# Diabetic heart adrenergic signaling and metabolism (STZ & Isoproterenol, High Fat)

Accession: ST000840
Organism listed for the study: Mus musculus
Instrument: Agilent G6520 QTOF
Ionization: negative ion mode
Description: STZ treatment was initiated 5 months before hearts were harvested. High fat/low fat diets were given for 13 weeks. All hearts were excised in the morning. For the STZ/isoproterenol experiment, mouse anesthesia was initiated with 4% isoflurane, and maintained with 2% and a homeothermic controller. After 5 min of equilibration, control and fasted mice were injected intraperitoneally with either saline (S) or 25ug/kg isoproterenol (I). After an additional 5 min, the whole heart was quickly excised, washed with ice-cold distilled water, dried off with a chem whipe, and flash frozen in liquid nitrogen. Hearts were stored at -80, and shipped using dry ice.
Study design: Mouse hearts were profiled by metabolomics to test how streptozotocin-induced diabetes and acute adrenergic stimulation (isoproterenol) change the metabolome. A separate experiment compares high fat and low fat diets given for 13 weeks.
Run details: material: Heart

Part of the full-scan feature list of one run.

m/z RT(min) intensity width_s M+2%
257.910 1.58 9.7e2 19 -
466.106 1.58 8.3e2 35 -
198.945 1.58 8.0e2 9 -
828.952 1.58 6.6e2 6 -
407.136 1.60 8.9e2 49 -
230.902 1.60 6.8e2 56 -
330.955 1.61 7.0e2 14 -
479.153 1.61 6.3e2 53 -
212.068 1.63 9.1e2 50 -
259.906 1.63 8.4e2 48 -
515.127 1.66 6.3e2 51 -
176.970 1.68 8.7e2 54 -
210.917 1.70 9.4e2 16 -
521.084 1.70 6.6e2 57 -
369.219 1.70 6.5e2 32 -
312.891 1.73 1.2e3 116 -
305.063 1.73 8.2e2 10 -
193.044 1.74 9.7e2 8 -
272.087 1.74 7.8e2 101 -
210.922 1.76 7.9e2 7 -
134.962 1.78 7.6e2 50 -
239.044 1.79 1.1e3 11 -
192.056 1.79 6.6e2 10 -
261.040 1.79 6.5e2 17 -
198.942 1.81 1.2e3 85 -
829.251 1.81 7.8e2 39 -
165.028 1.81 7.7e2 12 -
638.179 1.83 7.2e2 71 -
965.960 1.84 1.2e3 22 -
120.029 1.84 1.1e3 19 -
369.228 1.86 6.8e2 10 -
197.795 1.88 1.1e3 100 -
938.953 1.88 1.1e3 93 -
422.208 1.88 9.6e2 67 -
290.044 1.88 8.3e2 27 -
692.935 1.89 7.6e2 21 -
519.085 1.91 8.6e2 22 -
824.944 1.91 8.1e2 12 -
693.944 1.91 6.6e2 58 -
102.968 1.93 1.1e3 14 -
613.872 1.93 1.0e3 15 -
1004.968 1.93 8.6e2 12 -
877.909 1.93 8.4e2 15 -
983.216 1.93 8.1e2 7 -
745.892 1.93 7.2e2 17 -
631.958 1.93 6.6e2 17 -
693.937 1.94 7.0e2 14 -
230.973 1.94 7.0e2 12 -
984.955 1.96 1.1e3 29 -
863.906 1.96 6.3e2 11 -
332.254 1.98 7.7e2 6 -
1019.915 1.98 7.3e2 24 -
327.011 2.01 1.2e3 45 -
326.014 2.01 6.6e2 26 -
173.948 2.01 6.3e2 11 -
345.071 2.03 1.0e3 44 -
248.030 2.03 6.9e2 7 -
262.990 2.04 1.2e3 14 -
422.207 2.04 9.3e2 21 -
174.048 2.04 8.8e2 15 -
330.956 2.04 7.4e2 18 -
253.004 2.04 6.7e2 28 -
288.893 2.06 8.5e2 10 -
233.910 2.06 7.7e2 12 -
234.910 2.11 6.4e2 15 -
157.113 2.13 7.3e2 6 -
171.126 2.13 7.1e2 51 -
466.110 2.14 6.9e2 16 -
198.942 2.16 9.3e2 27 -
196.891 2.16 6.8e2 15 -
272.089 2.18 6.6e2 9 -
519.090 2.21 7.3e2 10 -
156.941 2.23 6.5e2 21 -
214.899 2.23 6.4e2 52 -
290.044 2.24 6.7e2 9 -
339.016 2.26 6.9e2 15 -
169.824 2.26 6.6e2 5 -
284.250 2.26 6.3e2 7 -
209.053 2.28 7.5e2 11 -
345.073 2.29 9.7e2 24 -
291.083 2.29 7.2e2 9 -
519.086 2.31 8.0e2 22 -
330.901 2.34 1.1e3 41 -
336.883 2.34 8.2e2 8 -
230.973 2.34 8.0e2 16 -
256.221 2.34 6.7e2 32 -
369.221 2.36 6.6e2 26 -
259.908 2.36 6.4e2 8 -
196.892 2.38 9.5e2 79 -
227.185 2.38 8.2e2 10 -
280.967 2.39 6.5e2 23 -
176.889 2.44 9.1e2 12 -
380.956 2.44 8.5e2 28 -
332.252 2.46 1.2e3 65 -
120.028 2.46 9.5e2 52 -
422.208 2.47 9.3e2 100 -
234.908 2.47 6.3e2 17 -
274.036 2.56 1.2e3 100 -
958.203 2.56 1.0e3 11 -
257.910 2.56 9.8e2 115 -
